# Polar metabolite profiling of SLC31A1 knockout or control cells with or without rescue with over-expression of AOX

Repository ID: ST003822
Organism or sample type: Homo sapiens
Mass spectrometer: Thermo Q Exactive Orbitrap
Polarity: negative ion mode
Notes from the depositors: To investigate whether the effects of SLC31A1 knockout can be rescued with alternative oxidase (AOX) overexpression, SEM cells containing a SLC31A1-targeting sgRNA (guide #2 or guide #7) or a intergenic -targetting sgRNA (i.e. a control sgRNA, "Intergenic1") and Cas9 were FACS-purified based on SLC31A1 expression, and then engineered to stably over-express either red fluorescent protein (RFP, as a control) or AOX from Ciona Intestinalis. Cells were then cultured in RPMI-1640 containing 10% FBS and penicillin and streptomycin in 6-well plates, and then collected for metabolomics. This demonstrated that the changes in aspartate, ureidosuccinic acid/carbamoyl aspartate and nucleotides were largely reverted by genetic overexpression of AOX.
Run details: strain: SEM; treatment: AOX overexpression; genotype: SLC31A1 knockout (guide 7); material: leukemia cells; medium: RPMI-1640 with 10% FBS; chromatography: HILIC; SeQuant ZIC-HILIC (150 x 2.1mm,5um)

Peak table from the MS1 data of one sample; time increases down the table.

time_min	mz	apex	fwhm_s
9.15	255.063	3.7e5	10
9.15	337.078	3.4e5	13
9.15	259.046	3.2e5	29
9.15	369.057	3.1e5	12
9.15	506.085	2.2e5	4
9.15	377.053	2.1e5	4
9.15	381.106	2.1e5	4
9.15	408.060	2.0e5	6
9.15	231.063	1.9e5	4
9.15	256.237	1.9e5	4
9.15	682.133	1.6e5	15
9.15	296.071	1.2e5	4
9.15	353.010	1.1e5	9
9.18	138.002	4.4e5	31
9.18	178.992	3.8e5	69
9.18	425.095	3.8e5	26
9.18	153.020	2.9e5	24
9.18	112.012	2.8e5	16
9.18	321.083	2.8e5	27
9.18	233.031	2.2e5	7
9.18	273.073	2.1e5	12
9.18	408.115	1.9e5	6
9.18	337.090	1.7e5	10
9.18	433.063	1.5e5	9
9.18	317.052	1.4e5	6
9.18	380.094	1.4e5	15
9.18	286.920	1.2e5	10
9.18	365.056	1.1e5	6
9.18	364.059	1.1e5	4
9.20	461.075	1.1e6	36
9.20	291.036	4.9e5	13
9.20	235.046	4.6e5	24
9.20	441.090	4.4e5	18
9.20	309.047	3.7e5	14
9.20	460.079	3.3e5	33
9.20	468.100	2.8e5	9
9.20	279.061	2.4e5	30
9.20	523.074	2.3e5	13
9.20	481.084	2.1e5	9
9.20	395.064	1.9e5	6
9.20	317.033	1.7e5	9
9.20	411.079	1.5e5	4
9.20	277.144	1.4e5	7
9.20	262.018	1.4e5	4
9.20	283.067	1.1e5	4
9.20	417.066	1.1e5	10
9.20	521.059	1.0e5	3
9.23	393.049	9.6e5	14
9.23	254.992	7.9e5	7
9.23	175.050	7.0e5	10
9.23	337.042	6.8e5	11
9.23	221.031	6.0e5	10
9.23	139.004	3.6e5	21
9.23	361.023	3.4e5	14
9.23	177.004	3.3e5	13
9.23	405.068	3.3e5	26
9.23	199.025	3.3e5	36
9.23	315.013	2.7e5	5
9.23	130.015	2.5e5	27
9.23	159.030	2.3e5	28
9.23	458.040	2.2e5	25
9.23	392.053	2.1e5	12
9.23	232.047	1.8e5	6
9.23	116.035	1.6e5	7
9.23	221.067	1.6e5	4
9.23	355.052	1.6e5	4
9.23	285.026	1.6e5	7
9.23	499.095	1.4e5	21
9.23	243.062	1.3e5	6
9.23	325.067	1.3e5	7
9.23	593.119	1.1e5	30
9.23	471.101	9.8e4	4
9.25	292.068	5.7e5	23
9.25	136.040	2.8e5	111
9.25	387.066	1.7e5	16
9.25	360.027	1.6e5	4
9.25	362.110	1.1e5	4
9.25	585.131	9.5e4	6
9.28	293.052	7.2e5	18
9.28	121.030	6.4e5	404
9.28	324.066	3.4e5	34
9.28	377.074	3.1e5	6
9.28	331.032	3.0e5	10
9.28	302.052	2.6e5	22
9.28	96.977	2.6e5	9
9.28	248.974	1.9e5	13
9.28	345.084	1.8e5	12
9.28	410.029	1.7e5	4
9.28	264.073	1.3e5	4
9.28	308.982	1.3e5	4
9.28	397.100	1.1e5	3
9.28	442.093	8.9e4	19
9.28	678.142	8.5e4	3
9.30	80.965	1.1e6	366
9.30	141.020	3.2e5	45
9.30	140.983	1.8e5	12
9.30	168.013	1.7e5	7
9.30	273.093	1.3e5	4
9.30	383.048	1.2e5	4
9.30	620.103	1.0e5	4
9.30	262.057	9.2e4	6
9.30	249.051	9.2e4	4
9.30	371.064	8.4e4	6
9.30	381.049	8.1e4	9
9.30	434.096	7.5e4	4
9.33	161.009	6.1e5	40
9.33	251.041	4.1e5	22
9.33	143.108	3.1e5	517
9.33	148.994	2.7e5	82
9.33	283.265	2.6e5	21
9.33	200.998	2.2e5	150
9.33	207.051	1.7e5	10
9.33	102.020	1.7e5	30
9.33	120.999	1.6e5	16
9.33	338.074	1.4e5	4
9.33	112.004	1.4e5	31
9.33	537.110	1.4e5	9
9.33	427.110	1.2e5	4
9.33	292.087	1.1e5	4
9.33	683.138	8.3e4	4
9.33	299.041	7.7e4	3
9.33	384.079	7.7e4	3
9.33	445.080	7.6e4	9
9.35	488.074	1.0e5	27
9.35	213.982	4.6e5	52
9.35	169.015	4.3e5	31
9.35	166.015	2.3e5	48
9.35	535.027	2.1e5	18
9.35	344.062	1.9e5	12
9.35	108.042	1.9e5	12
9.35	226.036	1.1e5	4
9.35	426.098	9.9e4	4
9.35	257.031	8.6e4	4
9.38	278.060	1.0e6	37
9.38	74.025	6.7e5	21
9.38	175.039	6.2e5	10
9.38	104.035	4.2e5	9
9.38	187.025	2.9e5	15
9.38	147.043	2.3e5	10
9.38	278.999	2.2e5	21
9.38	116.035	2.2e5	137
9.38	115.077	2.1e5	9
9.38	279.073	1.8e5	14
9.38	140.035	1.4e5	7
9.38	276.073	1.2e5	17
9.38	448.079	1.2e5	4
9.38	366.988	1.1e5	6
9.38	393.094	9.5e4	4
9.38	243.015	9.3e4	4
9.38	230.067	9.1e4	4
9.40	152.060	8.4e5	13
9.40	102.056	8.1e5	10
9.40	175.041	3.3e5	7
9.40	265.020	3.2e5	19
9.40	273.026	2.5e5	9
9.40	227.961	2.0e5	12
9.40	93.035	1.8e5	75
9.40	181.062	1.8e5	12
9.40	246.023	1.4e5	19
9.40	130.088	1.1e5	7
9.40	242.176	1.0e5	4
9.40	515.089	9.5e4	16
9.40	94.030	9.5e4	10
9.40	313.078	7.7e4	4
9.40	445.099	7.6e4	3
9.40	299.041	7.5e4	3
9.40	313.061	7.5e4	4
9.40	459.059	7.4e4	3
9.42	327.048	4.1e5	11
9.42	363.058	3.5e5	16
9.43	168.028	3.5e5	10
9.43	203.020	3.0e5	19
9.43	229.036	2.8e5	13
9.43	149.046	2.3e5	34
9.43	451.092	1.5e5	17
9.43	129.056	1.2e5	6
9.43	118.030	9.8e4	6
9.43	248.078	8.7e4	6
9.43	401.074	8.7e4	4
9.43	382.965	8.2e4	4
9.43	565.107	8.0e4	4
9.45	175.088	1.1e6	12
9.45	426.956	1.1e6	17
9.45	214.049	9.7e5	12
9.45	257.982	5.9e5	3
9.45	335.044	5.6e5	3
9.45	347.044	5.0e5	6
9.45	319.049	3.3e5	3
9.45	261.073	3.2e5	11
9.45	390.081	3.0e5	7
9.45	171.030	2.4e5	51
9.45	381.982	1.9e5	21
9.45	114.020	1.9e5	27
9.45	227.202	1.7e5	4
9.45	259.985	1.6e5	4
9.45	232.046	1.4e5	4
9.45	389.035	1.4e5	15
9.45	334.047	1.4e5	4
9.45	253.057	1.2e5	7
9.45	154.995	1.2e5	9
